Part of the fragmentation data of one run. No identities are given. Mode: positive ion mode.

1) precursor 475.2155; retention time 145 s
70.0616: 79
84.0705: 86
129.1154: 62
136.0506: 66
141.1002: 66
171.0765: 180
173.0953: 62
183.1471: 60
184.1517: 88
185.0870: 83
186.1246: 66
197.1363: 73
209.0938: 64
211.0987: 60
212.1001: 66
213.0852: 68
217.1332: 135
219.0863: 139
229.1563: 999
230.1562: 133
245.0262: 66
245.1260: 120
253.0835: 105
262.1579: 64
266.1151: 68
343.1231: 83
346.1050: 101
461.2258: 73

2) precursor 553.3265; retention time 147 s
70.0616: 108
86.0924: 50
167.0828: 100
183.1487: 207
184.1106: 99
195.0734: 86
211.1385: 134
212.1033: 328
213.0962: 48
229.1539: 999
230.1573: 99
239.1383: 69
244.1322: 81
253.1242: 37
267.1326: 57
280.1612: 37
292.1311: 40
308.1624: 57
309.1465: 91
310.1516: 38
316.0847: 38
325.1876: 114
326.1845: 62
343.2003: 115
344.1857: 47
422.2397: 43
423.2252: 48
440.2497: 208

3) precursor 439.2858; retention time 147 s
70.0607: 68
86.0950: 69
98.0599: 44
116.0694: 29
126.0523: 15
167.1377: 14
183.1504: 428
184.1513: 27
195.1116: 31
211.1442: 320
212.1492: 16
213.1277: 11
229.1552: 999
230.1590: 123
308.1989: 13
324.2316: 10
326.2083: 690
327.2108: 110
328.2086: 14

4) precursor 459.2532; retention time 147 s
70.0609: 87
72.0786: 26
98.0592: 33
126.0525: 30
141.1433: 20
153.1354: 12
157.0887: 12
166.0816: 37
169.1320: 183
170.1366: 35
173.8342: 16
195.1121: 64
197.1263: 169
198.1329: 30
215.1513: 13
229.1543: 42
245.1261: 23
251.1404: 20
252.0706: 13
263.1386: 999
264.1426: 120
266.1838: 17
296.1032: 12
348.1954: 48
360.1919: 707
361.1936: 151
362.1959: 16
364.2151: 13

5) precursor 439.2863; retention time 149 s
70.0629: 107
86.0935: 102
98.0585: 58
99.0610: 16
116.0696: 57
126.0527: 40
155.1482: 11
167.1261: 21
181.1370: 15
183.1493: 554
184.1513: 42
185.1567: 10
195.1126: 57
211.1443: 348
212.1475: 66
213.1258: 19
229.1546: 999
230.1588: 108
308.1927: 10
324.2267: 11
326.2090: 571
327.2111: 103
328.2067: 16

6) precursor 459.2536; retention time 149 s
70.0614: 59
98.0592: 57
115.0363: 17
120.0811: 29
126.0571: 29
153.1383: 28
166.0839: 43
167.1267: 18
169.1339: 265
170.1367: 56
194.8382: 17
195.1141: 63
197.1255: 244
198.1286: 21
213.1225: 29
217.1100: 18
226.1065: 18
229.1525: 26
251.1313: 38
263.1387: 999
264.1429: 108
304.1534: 21
337.6553: 19
348.1890: 50
349.2029: 22
360.1915: 794
361.1967: 100
362.1954: 23

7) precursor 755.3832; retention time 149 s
86.0942: 67
167.0857: 49
184.1059: 106
195.0759: 37
203.0650: 28
211.1426: 40
212.1024: 552
213.1009: 64
229.1552: 999
230.1549: 82
300.1193: 34
309.1499: 94
316.1541: 58
325.1783: 42
326.1790: 41
327.1687: 28
343.1973: 107
385.1991: 30
397.1339: 34
413.2100: 46
423.2241: 57
439.2956: 55
440.2488: 725
441.2536: 115
482.2317: 77
510.2122: 53
511.2372: 31
527.2457: 41

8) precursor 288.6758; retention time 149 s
70.0632: 158
83.0558: 88
86.0955: 102
95.0552: 53
110.0699: 999
111.0705: 104
114.0539: 83
116.0685: 345
120.0880: 80
122.0729: 53
138.0618: 75
148.0979: 93
154.0677: 80
155.0900: 75
164.9993: 96
165.0893: 93
170.0565: 56
178.1309: 777
181.1342: 75
183.1499: 53
185.0787: 72
189.1329: 61
206.1207: 67
221.1437: 77
223.1554: 812
224.1488: 99
235.1114: 69
251.1570: 232

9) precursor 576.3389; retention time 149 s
110.0713: 412
116.0709: 56
129.1011: 53
166.0862: 53
178.1313: 263
183.1482: 455
185.0960: 54
211.1431: 877
212.1489: 184
223.1551: 999
224.1547: 112
229.1509: 76
233.1316: 90
245.1264: 57
251.1477: 686
252.1509: 172
283.0402: 57
285.1398: 59
301.0940: 57
302.0893: 77
324.2239: 87
325.6529: 74
326.2082: 410
369.1623: 62
375.7559: 57
433.3001: 54
461.2898: 118
571.2637: 54

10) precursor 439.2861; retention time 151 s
70.0639: 63
86.0945: 99
98.0571: 34
111.0918: 11
116.0709: 42
126.0548: 25
167.1509: 29
183.1488: 999
184.1493: 96
185.1542: 14
187.1047: 11
195.8895: 16
201.1161: 13
211.1440: 864
212.1458: 61
213.1225: 13
229.1557: 898
230.1582: 80
231.1687: 19
255.1713: 26
296.2176: 16
297.2344: 16
309.1877: 12
324.2296: 42
326.2090: 630
327.2104: 131
328.2027: 29
341.2254: 12

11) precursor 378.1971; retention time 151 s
70.0622: 352
71.0683: 87
86.0958: 423
115.0818: 178
120.0816: 126
122.0448: 87
156.0950: 106
157.0592: 373
158.0651: 91
167.0771: 823
175.0699: 516
183.1479: 315
184.1105: 431
193.1337: 124
195.0696: 145
201.1206: 178
203.0643: 580
212.1038: 769
229.1530: 999
230.0891: 97
230.1542: 129
263.1419: 187
264.1307: 95
270.1451: 112
288.1570: 124
300.1095: 162
309.1423: 433
310.1508: 104

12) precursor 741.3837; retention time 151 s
120.0826: 129
127.0870: 105
155.0823: 223
183.1497: 256
213.0874: 68
217.1338: 243
229.1469: 70
230.1124: 999
231.1178: 110
240.1763: 93
245.1300: 243
252.1347: 128
268.1628: 129
285.2044: 80
302.1465: 153
337.2256: 426
338.2305: 108
365.2181: 361
366.2176: 81
399.1982: 108
440.2531: 69
484.2899: 453
485.2912: 138
497.2667: 87
512.2802: 673
513.2877: 111
594.3304: 114
741.3932: 585

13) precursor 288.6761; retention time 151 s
70.0629: 101
86.0980: 113
93.0441: 98
110.0707: 999
111.0721: 151
116.0696: 215
117.0688: 47
121.0469: 46
123.0538: 43
138.0581: 90
139.0410: 56
141.1004: 43
159.0925: 47
167.0576: 58
175.0635: 44
178.1326: 386
179.1382: 60
202.0845: 43
206.1270: 115
207.1539: 41
210.0816: 44
223.1549: 826
224.0443: 46
224.1585: 147
233.1373: 61
251.1477: 190
252.1512: 57
275.1754: 43

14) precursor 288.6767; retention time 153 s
70.0616: 142
84.0822: 24
86.0950: 45
93.0400: 75
95.0567: 71
96.0583: 23
110.0718: 999
111.0741: 42
116.0673: 63
122.0778: 28
128.1107: 22
137.0488: 26
155.0899: 24
158.0569: 22
177.0764: 24
178.1339: 432
179.1343: 53
181.1084: 96
186.0801: 33
192.1250: 26
206.1335: 61
207.1303: 35
223.1560: 418
224.1689: 30
233.1290: 30
237.0897: 24
247.0361: 33
251.1531: 239

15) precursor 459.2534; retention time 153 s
70.0609: 43
98.0552: 26
126.0527: 56
166.0847: 40
167.0896: 33
169.1358: 326
170.1395: 33
184.1259: 27
195.1105: 41
197.1278: 164
198.1260: 38
214.1082: 26
217.1288: 30
251.1376: 65
259.1429: 28
263.1388: 999
264.1417: 156
265.1389: 47
274.0661: 29
276.1382: 27
294.1768: 30
297.1133: 26
318.2151: 56
353.6643: 31
360.1913: 891
361.1902: 153
364.2151: 75
390.2125: 28

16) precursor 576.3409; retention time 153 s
86.0921: 56
110.0702: 255
116.0718: 90
178.1321: 73
183.1497: 421
206.1257: 87
211.1444: 789
212.1433: 119
217.1334: 42
221.1625: 38
223.1552: 999
224.1560: 118
229.1556: 77
251.1512: 582
252.1526: 62
253.1547: 39
259.7898: 33
307.2515: 32
319.2089: 65
324.9629: 33
326.2092: 211
327.2059: 39
328.1949: 38
348.1914: 44
373.2146: 37
376.1758: 34
461.2805: 94
479.2960: 37

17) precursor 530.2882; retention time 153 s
70.0616: 58
120.0780: 54
127.0849: 234
155.0817: 263
183.1510: 78
217.1405: 100
229.1550: 999
230.0661: 63
230.1621: 154
245.1214: 263
256.1642: 58
266.1050: 60
268.1156: 48
284.1397: 52
286.1765: 242
287.1667: 49
288.1938: 49
295.6757: 54
302.1440: 103
303.1536: 46
327.2010: 54
328.1074: 52
338.2245: 48
383.2274: 220
393.2088: 67
406.6758: 48
443.2088: 58
487.2323: 46

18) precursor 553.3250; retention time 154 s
86.0921: 49
126.0517: 51
141.1003: 51
155.1031: 49
183.1500: 160
184.1030: 105
195.1138: 40
200.1408: 66
201.1266: 138
211.1416: 134
212.1026: 72
213.1228: 65
228.1365: 68
229.1550: 999
230.1557: 118
244.1300: 118
255.1973: 46
272.0963: 43
310.1544: 57
326.2095: 799
327.2066: 87
344.1796: 82
346.1646: 46
432.7374: 53
440.2455: 47
458.7615: 43
487.3167: 47
536.3619: 61

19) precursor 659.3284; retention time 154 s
84.0462: 69
120.0810: 212
130.8451: 64
141.1001: 178
169.0982: 190
199.1067: 225
217.1337: 115
227.1025: 374
244.1293: 107
245.1141: 154
246.1383: 64
247.1269: 154
303.0981: 79
312.1760: 66
316.1685: 115
317.2418: 64
337.1867: 64
338.3934: 66
344.1792: 999
345.1786: 220
346.1760: 115
374.1758: 96
426.2777: 81
444.2427: 71
491.2522: 192
492.2475: 83
530.2678: 66
652.2700: 62

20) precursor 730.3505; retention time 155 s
70.0652: 15
129.1032: 29
130.0847: 12
147.1130: 114
167.0793: 52
209.1264: 18
215.0839: 16
217.1338: 256
218.1365: 38
226.1527: 124
227.1515: 18
243.0774: 23
244.1659: 999
245.1613: 101
257.0938: 21
340.1312: 200
341.1370: 29
391.2284: 46
392.2295: 19
459.2063: 35
487.1975: 45
488.2809: 154
489.2834: 27
730.3591: 379

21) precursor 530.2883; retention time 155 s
70.0632: 37
120.0801: 159
127.0852: 122
155.0804: 346
183.1475: 76
209.1031: 23
217.1334: 291
218.1380: 34
224.1012: 30
229.1543: 999
230.1586: 102
245.1273: 89
246.1288: 26
252.1337: 63
256.1436: 33
268.1678: 37
269.1484: 39
270.1413: 26
274.1547: 37
284.1353: 38
285.1502: 22
286.1744: 266
302.1535: 94
376.2284: 39
383.2293: 279
384.2326: 51
393.2083: 32
443.2304: 35

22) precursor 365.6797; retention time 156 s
70.0616: 189
84.0754: 65
104.0560: 57
110.0661: 54
116.0707: 54
120.0800: 161
122.0566: 63
123.0607: 48
130.0861: 195
137.0786: 80
145.0649: 59
147.1107: 202
158.0969: 82
167.0803: 999
168.0880: 70
195.0693: 50
205.0733: 63
209.1250: 50
216.0859: 69
217.1309: 196
218.1320: 115
226.1589: 48
227.1388: 133
229.1452: 50
244.1660: 441
245.1660: 148
254.9935: 54
285.1502: 59

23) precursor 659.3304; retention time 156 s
141.1072: 76
169.0980: 275
199.1097: 135
217.1347: 71
227.1055: 681
228.1075: 113
229.1167: 227
230.1240: 72
245.1301: 73
247.1288: 78
266.1568: 51
281.1709: 52
289.1683: 54
316.1595: 152
326.1794: 60
344.1810: 999
345.1813: 171
346.1845: 48
358.0288: 59
374.1823: 66
375.1749: 58
397.2149: 51
402.1378: 52
413.2128: 61
491.2508: 181
492.2563: 58
588.3013: 78
659.3248: 100

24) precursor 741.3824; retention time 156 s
155.0814: 139
183.1487: 264
217.1320: 195
218.1300: 90
228.1268: 80
230.1120: 999
240.1679: 168
244.1291: 99
252.1370: 111
268.1676: 162
284.1350: 141
285.1957: 160
337.2249: 672
338.2173: 90
365.2224: 225
366.2188: 90
377.1845: 103
399.2041: 97
440.2388: 92
467.2595: 80
484.2902: 363
494.2639: 90
497.2766: 97
512.2858: 575
513.2910: 155
594.3188: 99
723.3664: 80
741.3918: 371

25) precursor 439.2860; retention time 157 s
70.0627: 142
86.0942: 109
98.0586: 30
116.0704: 66
126.0526: 19
183.1483: 827
184.1504: 125
185.1651: 14
195.1115: 15
211.1444: 999
212.1485: 120
213.1530: 16
229.1539: 210
230.1573: 23
255.1737: 13
285.3331: 10
286.7237: 12
324.2301: 73
326.2056: 136
327.2027: 31
439.2899: 12

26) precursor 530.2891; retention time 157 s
70.0626: 73
120.0778: 92
127.0831: 109
128.0745: 35
155.0815: 229
165.0645: 30
183.1434: 35
217.1300: 122
218.1393: 20
229.1548: 999
230.1575: 81
245.1333: 65
252.1368: 31
284.1442: 44
286.1789: 122
287.1739: 40
302.1646: 24
357.2210: 37
358.2337: 33
371.1891: 24
383.2247: 219
384.2328: 52
385.2293: 27
393.2083: 31
405.7632: 23
417.2096: 37
443.2181: 30
530.2946: 60

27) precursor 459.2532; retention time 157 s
70.0635: 93
98.0583: 60
110.0728: 60
151.1226: 61
153.1389: 46
166.0897: 75
169.1269: 381
170.1227: 51
187.0869: 61
195.1154: 114
197.1300: 109
198.1258: 60
217.1331: 48
226.1765: 50
229.1714: 70
230.1202: 48
231.1597: 48
251.1371: 68
263.1379: 999
264.1460: 141
282.1759: 46
319.0947: 65
332.1605: 46
360.1907: 535
361.1980: 235
362.2018: 129
364.2143: 80
372.1805: 56

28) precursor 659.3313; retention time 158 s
70.0634: 44
120.0777: 59
141.1024: 149
142.1018: 21
169.0959: 258
199.1052: 249
217.1341: 102
227.1017: 355
228.1047: 43
229.1151: 112
230.1255: 19
245.1256: 101
247.1277: 36
298.1520: 43
316.1694: 113
317.1694: 25
326.1729: 76
344.1822: 999
345.1826: 167
346.1859: 35
374.1575: 46
413.2160: 46
471.2168: 21
491.2487: 106
492.2531: 40
542.2473: 31
588.3073: 24
589.2999: 20

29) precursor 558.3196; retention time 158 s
70.0619: 41
72.0800: 13
126.0535: 15
166.0839: 14
167.1136: 10
171.1477: 54
195.1124: 28
199.1417: 39
213.1184: 14
217.1350: 24
227.0881: 12
229.1488: 34
230.1552: 15
245.1317: 11
247.1159: 17
263.1400: 742
264.1425: 95
278.9200: 11
327.2097: 17
342.1701: 19
360.1917: 999
361.1936: 149
362.1944: 10
390.1617: 13

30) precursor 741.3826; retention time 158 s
120.0829: 99
155.0823: 381
183.1472: 293
188.1394: 83
211.1445: 146
213.0835: 79
217.1340: 257
230.1129: 999
231.1139: 127
240.1724: 211
245.1274: 223
252.1344: 184
268.1615: 83
284.1350: 73
302.1534: 141
337.2245: 570
338.2288: 172
365.2194: 414
370.2057: 85
399.2027: 165
440.2469: 173
484.2911: 515
485.2990: 100
497.2663: 134
512.2851: 843
513.2902: 307
594.3290: 128
595.3347: 108

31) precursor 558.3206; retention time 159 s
70.0619: 72
98.0590: 21
126.0566: 30
127.0593: 11
166.0921: 16
167.1115: 16
171.1486: 56
195.1099: 40
199.1469: 22
213.1164: 10
229.1536: 25
263.1384: 862
264.1407: 102
291.1440: 14
323.1722: 10
360.1904: 999
361.1948: 140
362.1974: 33

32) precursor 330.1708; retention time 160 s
70.0645: 138
84.0438: 340
102.0524: 340
111.0915: 149
120.0819: 489
123.0959: 198
132.0799: 135
141.1028: 694
142.0936: 135
154.0624: 149
169.0952: 999
170.0969: 142
183.1201: 209
199.1100: 305
216.1197: 145
217.1330: 666
227.0992: 142
228.0943: 128
229.1095: 156
245.1257: 156
262.1575: 135
266.1460: 138
270.1609: 174
271.1658: 142
298.1512: 567
299.1565: 248
316.1635: 227
325.1461: 138

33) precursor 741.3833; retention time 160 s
120.0790: 252
155.0831: 200
156.0808: 196
183.1475: 452
193.1331: 147
197.1220: 189
212.0998: 182
218.1297: 126
229.1555: 147
230.1140: 999
231.1205: 270
240.1774: 140
245.1361: 193
252.1320: 172
302.1549: 224
337.2262: 526
338.2243: 165
365.2219: 193
366.2186: 147
371.2138: 179
399.2027: 151
484.2913: 393
485.3056: 221
512.2848: 547
513.2935: 147
594.3323: 260
595.3274: 158
741.3840: 648

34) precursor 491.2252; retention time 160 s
104.0509: 407
110.0660: 135
116.0722: 227
120.0782: 353
121.0886: 138
136.0727: 169
138.0952: 135
157.0485: 146
170.1641: 150
173.1119: 184
181.1022: 461
201.1040: 573
217.1342: 968
218.1414: 234
227.0975: 135
229.1425: 377
230.1623: 181
245.1305: 634
263.1342: 553
294.1754: 135
331.1472: 131
334.6509: 238
352.1693: 196
363.1725: 135
366.8258: 142
376.1684: 999
377.1671: 150
460.6602: 196

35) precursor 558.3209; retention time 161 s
70.0636: 55
72.0828: 12
120.0846: 13
126.0508: 30
127.0882: 11
144.0455: 10
153.0721: 12
167.1162: 25
169.0952: 12
171.1523: 62
172.1504: 10
183.9527: 14
195.1169: 22
197.1261: 19
199.1457: 23
213.1150: 12
226.0423: 15
229.1549: 16
261.1001: 11
263.1393: 999
264.1426: 193
326.2095: 22
327.2091: 16
352.1072: 11
360.1920: 904
361.1934: 222
362.2005: 31
364.1939: 12

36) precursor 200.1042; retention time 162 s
105.0490: 35
110.0661: 47
120.0459: 48
130.0586: 66
140.1704: 38
143.1214: 34
144.0455: 40
145.0494: 71
156.0836: 35
157.9606: 34
159.0702: 267
160.0745: 38
162.0564: 27
167.0687: 36
168.0092: 39
168.0833: 101
169.0767: 26
170.0637: 44
172.0749: 356
173.0797: 113
178.0529: 25
182.2363: 25
183.0720: 45
184.0755: 791
185.0837: 247
197.0774: 36
200.1052: 999

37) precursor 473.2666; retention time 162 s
70.0616: 112
116.0638: 113
120.0808: 91
124.1165: 88
155.1244: 52
175.0885: 55
183.1530: 134
211.1406: 50
217.1303: 565
218.1346: 138
229.1548: 999
230.1585: 88
231.1499: 49
244.0393: 68
245.1271: 141
246.0449: 52
247.0457: 49
262.1681: 58
263.1358: 71
285.0531: 52
309.0933: 52
325.1527: 60
347.1967: 75
368.1825: 60
376.2124: 60
394.2137: 49
429.6793: 47
458.7063: 57

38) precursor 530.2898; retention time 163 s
70.0631: 83
120.0797: 128
127.0859: 183
155.0804: 434
156.0849: 42
183.1467: 27
217.1358: 145
218.1398: 34
229.1550: 999
230.1583: 107
233.0882: 18
240.1691: 20
245.1272: 78
246.1352: 24
256.1435: 26
268.1657: 28
274.1581: 26
275.1684: 22
284.1402: 70
286.1766: 162
302.1477: 95
337.2240: 26
365.2191: 21
371.2029: 19
383.2275: 180
384.2317: 53
400.2098: 17
512.2786: 20

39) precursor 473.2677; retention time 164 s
70.0616: 52
120.0838: 60
132.0802: 29
156.0758: 39
167.1151: 34
167.1716: 39
183.1498: 74
184.1489: 30
200.0687: 28
207.0712: 32
211.1452: 28
215.1373: 44
217.1342: 655
218.1376: 65
229.1541: 999
230.1587: 181
233.1606: 30
245.1246: 89
246.0552: 47
246.1252: 48
247.0432: 65
260.0980: 28
263.1439: 33
310.3653: 43
311.1519: 29
355.1763: 34
360.1889: 33
376.2337: 38

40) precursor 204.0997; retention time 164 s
92.0589: 54
104.0390: 86
105.0426: 102
118.9382: 72
128.0530: 84
132.0728: 56
136.0879: 56
141.0700: 59
143.0758: 81
144.0457: 61
146.0570: 249
158.0614: 129
159.0679: 999
160.0766: 90
162.0521: 230
164.0560: 45
170.0564: 68
172.0746: 237
196.0588: 56
202.1162: 212
204.0990: 170

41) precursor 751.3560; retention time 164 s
129.1010: 81
136.0742: 142
166.0863: 291
169.1305: 134
171.1386: 94
181.1013: 109
197.1283: 303
209.0917: 276
217.1333: 94
229.0861: 91
250.1918: 83
261.1280: 339
263.1407: 999
264.1400: 116
293.1165: 147
303.1424: 91
326.1699: 786
327.1728: 81
335.1531: 99
365.1072: 94
392.1768: 106
440.2481: 152
461.2413: 139
489.2343: 662
490.2284: 164
510.1623: 101
567.7039: 96
751.3633: 116

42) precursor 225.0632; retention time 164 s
84.9544: 53
122.0799: 52
128.0458: 50
152.0508: 143
153.0473: 48
155.0582: 40
156.9769: 40
170.0585: 97
171.0617: 45
175.9838: 36
178.0361: 62
179.0601: 999
180.0647: 231
181.0762: 83
197.0601: 45
203.0822: 40
207.0598: 321
208.0538: 50
225.0660: 109

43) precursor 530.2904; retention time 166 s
70.0628: 57
120.0814: 80
127.0861: 192
128.0900: 11
155.0802: 321
156.0845: 20
183.1505: 44
217.1325: 81
218.1307: 18
229.1553: 999
230.1581: 118
231.1676: 13
245.1282: 15
246.1335: 11
274.1548: 36
275.1584: 17
284.1387: 81
285.1425: 20
286.1770: 58
287.1818: 12
302.1500: 52
303.1578: 20
337.2167: 13
371.2076: 19
376.2227: 20
377.2300: 12
383.2262: 50
399.2056: 18

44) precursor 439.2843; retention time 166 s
70.0627: 60
71.0682: 46
86.0944: 106
88.0427: 36
126.0512: 63
147.0600: 41
167.1539: 43
176.1105: 42
183.1490: 335
184.1551: 49
195.1143: 184
202.0750: 36
211.1392: 89
212.1412: 42
217.1331: 47
223.1193: 37
229.1550: 999
230.1554: 84
233.1305: 37
240.1813: 39
261.1202: 48
311.1853: 44
326.2072: 684
327.2122: 108
352.7056: 46
363.1729: 43
394.2011: 51
409.1986: 43

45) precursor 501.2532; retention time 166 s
70.0598: 112
120.0815: 145
133.0594: 130
134.0727: 98
136.0763: 149
155.0796: 530
183.1472: 327
204.1414: 133
213.0860: 404
217.1339: 486
229.1539: 98
230.1154: 999
231.1184: 171
233.1290: 506
240.1724: 128
245.1314: 143
252.1317: 149
261.1248: 101
269.1617: 219
271.1086: 91
301.1921: 408
329.1896: 117
337.2216: 366
338.2206: 89
362.1930: 135
365.2221: 136
366.2243: 86
408.1846: 147

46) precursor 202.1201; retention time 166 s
68.0082: 47
114.9540: 23
119.0632: 29
120.0459: 36
130.0659: 73
131.0670: 24
132.0727: 27
136.0877: 22
158.0576: 164
158.9555: 39
159.0675: 999
160.0725: 183
161.0761: 25
172.0796: 58
200.1079: 53
202.1215: 764

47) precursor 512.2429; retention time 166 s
70.0618: 184
120.0818: 513
136.0737: 999
147.0460: 340
155.0828: 163
159.0922: 136
212.1001: 184
213.0958: 143
217.1344: 792
230.1045: 156
233.1283: 367
245.1302: 269
249.1341: 136
252.1313: 122
284.1392: 153
295.1057: 156
318.1049: 163
326.1702: 122
331.1622: 136
337.2288: 221
359.2019: 520
360.2009: 177
394.7026: 133
432.1935: 126
485.2590: 122
501.2872: 177
502.2671: 184
506.2745: 136

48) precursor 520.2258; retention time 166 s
230.1095: 165
245.0928: 172
262.1269: 266
303.1448: 246
310.1554: 214
338.1468: 159
360.1666: 175
372.6810: 211
381.6840: 146
382.1891: 143
391.6807: 454
392.1745: 221
394.1887: 405
395.1990: 321
395.6832: 165
409.1858: 143
411.3160: 152
422.1907: 198
430.1933: 409
439.2051: 217
462.7025: 305
463.2160: 460
475.7202: 999
476.2184: 490
489.2177: 162
498.2253: 169
511.7246: 156
512.2083: 276

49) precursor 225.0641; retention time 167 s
128.0529: 36
129.0357: 23
152.0429: 93
154.0754: 27
170.0655: 41
171.0551: 40
179.0601: 999
180.0629: 92
181.0642: 31
197.0581: 37
198.0720: 36
199.0780: 23
207.0565: 197
208.0572: 57
212.1308: 23
225.0631: 143

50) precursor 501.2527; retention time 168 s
70.0646: 193
127.0843: 123
136.0788: 136
155.0805: 387
172.1154: 70
183.0885: 76
183.1498: 418
184.0714: 196
204.1440: 155
213.0872: 320
217.1333: 312
229.1013: 217
230.1117: 999
231.1149: 166
233.1273: 183
234.1318: 72
240.1674: 84
245.1290: 126
252.1344: 269
261.1232: 135
301.1855: 142
302.1541: 126
318.1502: 79
329.1843: 72
337.2174: 304
365.2191: 83
387.2048: 70
390.1882: 68

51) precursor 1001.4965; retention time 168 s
70.0615: 90
120.0808: 116
155.0780: 219
230.1165: 713
233.1208: 190
240.1661: 91
245.1264: 163
252.1331: 338
261.1210: 112
269.1653: 79
337.2224: 944
338.2257: 181
365.2195: 999
366.2203: 125
399.2011: 100
409.1870: 94
476.2700: 78
484.2892: 96
505.2546: 123
528.2870: 106
562.2794: 93
577.2921: 138
594.3234: 692
595.3278: 240
741.3968: 90
742.3839: 84
744.4072: 110
1001.5112: 331

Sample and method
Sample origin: Pseudomonas aeruginosa
Mass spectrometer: microTOF LC
Study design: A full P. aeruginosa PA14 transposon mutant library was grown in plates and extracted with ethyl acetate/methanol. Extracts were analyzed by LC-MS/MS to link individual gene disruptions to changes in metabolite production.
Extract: ethyl acetate/methanol
Strain: PA14
Genotype: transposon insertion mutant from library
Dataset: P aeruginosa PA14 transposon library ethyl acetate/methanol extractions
